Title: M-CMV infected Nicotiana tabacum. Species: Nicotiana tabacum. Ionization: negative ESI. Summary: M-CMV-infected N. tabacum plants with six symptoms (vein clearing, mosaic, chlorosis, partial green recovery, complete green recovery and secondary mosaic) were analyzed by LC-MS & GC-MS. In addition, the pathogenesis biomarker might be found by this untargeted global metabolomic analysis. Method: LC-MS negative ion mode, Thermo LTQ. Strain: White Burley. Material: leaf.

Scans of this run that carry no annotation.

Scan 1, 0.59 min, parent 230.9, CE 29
96.7 1.00, 132.7 0.08

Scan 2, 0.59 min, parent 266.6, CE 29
132.8 1.00

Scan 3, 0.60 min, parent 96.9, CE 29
78.9 0.01, 80.1 0.01, 96.8 1.00

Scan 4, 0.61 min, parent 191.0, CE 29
84.9 0.02, 86.8 0.01, 110.8 1.00,
126.9 0.01, 128.8 0.05, 130.8 0.02,
146.9 0.06, 172.8 0.37, 190.8 0.01

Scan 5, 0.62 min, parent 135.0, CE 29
88.0 0.01, 88.8 0.02, 115.0 0.01,
115.8 0.16, 116.8 0.05, 134.8 1.00

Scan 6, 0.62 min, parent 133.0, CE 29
86.9 0.01, 87.8 0.01, 114.7 0.28,
132.9 1.00

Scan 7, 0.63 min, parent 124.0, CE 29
61.7 1.00, 79.5 0.71, 123.8 0.63

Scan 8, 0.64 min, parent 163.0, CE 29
61.8 1.00, 117.7 0.85, 118.7 0.04,
162.9 0.54

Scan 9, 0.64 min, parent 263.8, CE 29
162.7 1.00, 218.7 0.12, 219.7 0.01

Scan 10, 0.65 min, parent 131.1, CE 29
61.7 0.02, 130.9 1.00

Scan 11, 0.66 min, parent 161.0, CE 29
116.7 1.00, 117.8 0.34

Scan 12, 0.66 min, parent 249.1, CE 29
122.9 0.01, 124.0 0.03, 128.7 0.01,
135.7 0.03, 137.8 0.05, 144.7 0.04,
146.9 1.00, 147.6 0.01, 162.7 0.10,
163.8 0.06, 164.9 0.09, 166.0 0.04,
174.9 0.02, 177.0 0.11, 185.0 0.03,
186.0 0.03, 186.8 0.09, 188.1 0.04,
189.0 0.04, 192.7 0.01, 201.7 0.02,
203.8 0.07, 204.9 0.16, 207.1 0.01,
221.1 0.02, 230.7 0.06, 233.6 0.01

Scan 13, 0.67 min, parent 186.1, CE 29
88.9 0.05, 90.0 0.08, 90.9 0.22,
91.8 0.32, 92.8 0.24, 93.8 0.05,
104.1 0.04, 110.7 0.06, 111.7 0.04,
115.1 0.05, 115.9 0.17, 116.9 0.13,
121.9 0.15, 123.0 0.15, 124.0 0.71,
124.9 0.08, 134.9 0.12, 135.8 0.10,
146.0 0.12, 146.9 0.49, 148.0 0.59,
148.9 0.17, 154.0 0.07, 154.9 0.10,
156.0 0.06, 165.9 0.31, 166.9 1.00,
167.9 0.64

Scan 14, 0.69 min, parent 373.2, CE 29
115.9 0.02, 116.8 0.02, 123.9 0.05,
146.9 0.02, 148.0 0.02, 165.9 0.02,
166.9 0.04, 168.1 0.02, 183.9 0.03,
185.0 0.37, 186.0 1.00, 187.0 0.04,
211.1 0.02, 248.1 0.01, 277.9 0.02,
278.9 0.03, 282.0 0.01, 283.1 0.08,
284.1 0.03, 287.9 0.01, 310.2 0.03,
311.0 0.08, 312.1 0.02

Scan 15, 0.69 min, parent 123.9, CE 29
61.6 1.00, 79.6 0.78, 91.9 0.02,
92.9 0.01, 103.8 0.03, 104.8 0.07,
105.8 0.01, 123.8 0.13

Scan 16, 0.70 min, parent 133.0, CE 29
87.8 0.01, 115.0 0.26, 132.9 1.00

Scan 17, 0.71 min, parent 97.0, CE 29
52.8 0.02, 96.7 1.00

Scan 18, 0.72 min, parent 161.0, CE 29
116.8 1.00, 160.9 0.01

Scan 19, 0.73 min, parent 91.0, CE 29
70.8 0.01, 88.8 0.02, 90.7 1.00

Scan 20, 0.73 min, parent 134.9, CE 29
74.8 0.05, 88.9 0.06, 90.9 1.00,
114.9 0.01, 115.9 0.10, 116.9 0.16,
134.9 0.68

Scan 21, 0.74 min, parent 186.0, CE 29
88.9 0.08, 89.7 0.08, 90.7 0.17,
91.7 0.25, 92.8 0.21, 93.9 0.04,
100.8 0.18, 103.8 0.04, 110.6 0.05,
115.8 0.14, 116.8 0.12, 121.9 0.10,
122.9 0.18, 123.9 0.46, 125.0 0.11,
134.9 0.09, 135.8 0.09, 141.0 0.09,
146.1 0.09, 147.0 0.42, 148.0 0.48,
149.0 0.13, 153.8 0.10, 154.9 0.10,
165.9 0.35, 167.0 1.00, 168.0 0.81,
168.9 0.05

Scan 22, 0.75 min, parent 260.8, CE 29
95.8 0.07, 134.0 0.07, 160.8 0.32,
178.9 0.03, 179.9 0.12, 180.9 0.01,
187.1 0.02, 188.0 0.05, 189.0 0.03,
198.8 0.39, 205.9 0.02, 213.9 0.03,
216.1 0.45, 216.7 1.00, 242.1 0.25,
242.7 0.81, 260.7 0.15

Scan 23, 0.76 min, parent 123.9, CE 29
61.7 1.00, 78.3 0.02, 79.7 0.79,
123.8 0.46

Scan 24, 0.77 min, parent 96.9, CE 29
52.8 0.02, 96.7 1.00

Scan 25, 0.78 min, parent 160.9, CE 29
116.7 1.00, 161.0 0.02

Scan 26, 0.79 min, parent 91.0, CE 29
59.9 0.01, 74.9 0.01, 88.8 0.01,
90.7 1.00

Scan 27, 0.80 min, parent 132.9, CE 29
86.7 0.01, 87.8 0.01, 88.8 0.01,
113.9 0.01, 114.7 0.35, 132.8 1.00

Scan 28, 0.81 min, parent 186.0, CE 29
74.9 0.06, 88.9 0.05, 89.9 0.08,
90.9 0.18, 91.9 0.25, 92.8 0.17,
100.8 0.20, 110.1 0.07, 114.7 0.06,
115.8 0.18, 116.9 0.14, 121.9 0.11,
123.0 0.17, 123.8 0.52, 125.0 0.18,
135.9 0.06, 140.9 0.20, 146.0 0.11,
147.0 0.43, 148.0 0.44, 149.0 0.09,
153.7 0.10, 154.9 0.07, 165.3 0.07,
166.0 0.33, 167.0 1.00, 168.0 0.84,
186.1 0.05

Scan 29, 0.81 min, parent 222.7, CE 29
121.8 0.05, 132.4 0.01, 134.9 0.02,
137.1 0.01, 151.1 0.01, 159.0 0.01,
160.9 0.03, 161.9 0.03, 166.8 0.04,
177.0 0.02, 178.7 1.00, 185.9 0.05,
195.2 0.02, 198.9 0.01, 203.9 0.03,
204.8 0.08, 209.0 0.04, 209.8 0.01,
222.9 0.10

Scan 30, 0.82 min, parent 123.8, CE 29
61.6 1.00, 79.5 0.77, 123.7 0.10

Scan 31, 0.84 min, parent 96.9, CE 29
52.8 0.02, 96.7 1.00

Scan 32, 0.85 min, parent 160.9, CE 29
116.8 1.00

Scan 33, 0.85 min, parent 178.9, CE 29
88.8 0.05, 112.9 0.02, 118.9 0.06,
130.9 0.02, 134.6 1.00, 142.9 0.10,
148.8 0.03, 160.9 0.20

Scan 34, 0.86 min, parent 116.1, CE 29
87.9 0.01, 96.9 0.01, 115.8 1.00

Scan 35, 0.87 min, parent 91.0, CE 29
71.9 0.01, 72.9 0.01, 90.8 1.00

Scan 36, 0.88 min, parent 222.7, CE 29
121.8 0.04, 144.9 0.01, 145.9 0.01,
159.7 0.02, 161.0 0.01, 176.0 0.01,
177.3 0.03, 178.6 1.00, 179.2 0.01,
186.0 0.02, 191.1 0.01, 195.0 0.01,
200.1 0.04, 204.0 0.02, 204.9 0.11,
206.1 0.01, 208.8 0.04, 209.5 0.01,
212.4 0.01, 222.8 0.22

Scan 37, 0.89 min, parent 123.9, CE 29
61.7 1.00, 79.6 0.86, 104.9 0.02,
123.9 0.09

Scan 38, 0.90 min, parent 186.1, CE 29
89.7 0.07, 90.7 0.19, 91.9 0.34,
92.8 0.16, 111.7 0.05, 114.9 0.05,
115.9 0.17, 116.9 0.07, 121.9 0.23,
122.9 0.17, 123.9 0.41, 125.0 0.38,
133.9 0.04, 134.8 0.08, 135.9 0.05,
140.8 0.16, 142.9 0.05, 145.9 0.15,
146.9 0.40, 148.0 0.46, 148.8 0.10,
153.9 0.07, 154.9 0.11, 155.8 0.04,
165.9 0.39, 167.1 1.00, 168.0 0.62,
168.8 0.08

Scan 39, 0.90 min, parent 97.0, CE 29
52.8 0.03, 96.6 1.00

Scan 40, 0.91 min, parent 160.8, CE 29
88.8 0.01, 100.9 0.02, 116.7 1.00,
130.8 0.02, 132.8 0.02, 160.9 0.01

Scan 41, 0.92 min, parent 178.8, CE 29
86.9 0.01, 88.8 0.05, 118.8 0.05,
131.0 0.02, 134.9 1.00, 142.9 0.08,
148.9 0.02, 160.8 0.13

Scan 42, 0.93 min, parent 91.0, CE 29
60.0 0.01, 72.9 0.01, 74.9 0.01,
76.9 0.01, 89.2 0.02, 90.7 1.00

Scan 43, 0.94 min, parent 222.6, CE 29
122.0 0.01, 178.7 1.00, 185.7 0.01,
187.1 0.02, 194.9 0.01, 200.0 0.03,
205.0 0.05, 208.7 0.06, 209.7 0.01,
217.9 0.01, 222.2 0.04, 222.9 0.12

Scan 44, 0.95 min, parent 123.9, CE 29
61.7 1.00, 79.6 0.84, 91.9 0.01,
104.0 0.01, 104.9 0.02, 123.9 0.16

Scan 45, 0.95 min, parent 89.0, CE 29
87.8 0.20, 88.8 1.00

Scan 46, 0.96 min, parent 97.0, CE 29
52.7 0.03, 96.7 1.00

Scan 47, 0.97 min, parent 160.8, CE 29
100.8 0.02, 112.9 0.01, 116.7 1.00,
130.8 0.02, 132.9 0.02, 142.9 0.01,
161.0 0.02

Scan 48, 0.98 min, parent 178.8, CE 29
86.8 0.01, 88.7 0.05, 118.9 0.04,
130.7 0.02, 134.7 1.00, 142.9 0.09,
160.9 0.20, 179.0 0.02

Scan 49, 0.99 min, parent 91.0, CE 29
72.0 0.01, 89.0 0.01, 90.7 1.00

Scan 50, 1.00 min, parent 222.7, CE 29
70.8 0.03, 100.8 0.11, 112.9 0.05,
143.0 0.02, 151.1 0.01, 158.8 0.02,
160.9 1.00, 163.0 0.29, 178.6 0.64,
180.8 0.55, 195.0 0.02, 199.8 0.01,
204.9 0.06, 209.0 0.05, 209.9 0.02,
223.0 0.15

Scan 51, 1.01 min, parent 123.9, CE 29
61.7 1.00, 77.8 0.01, 79.6 0.78,
104.9 0.05, 123.8 0.13
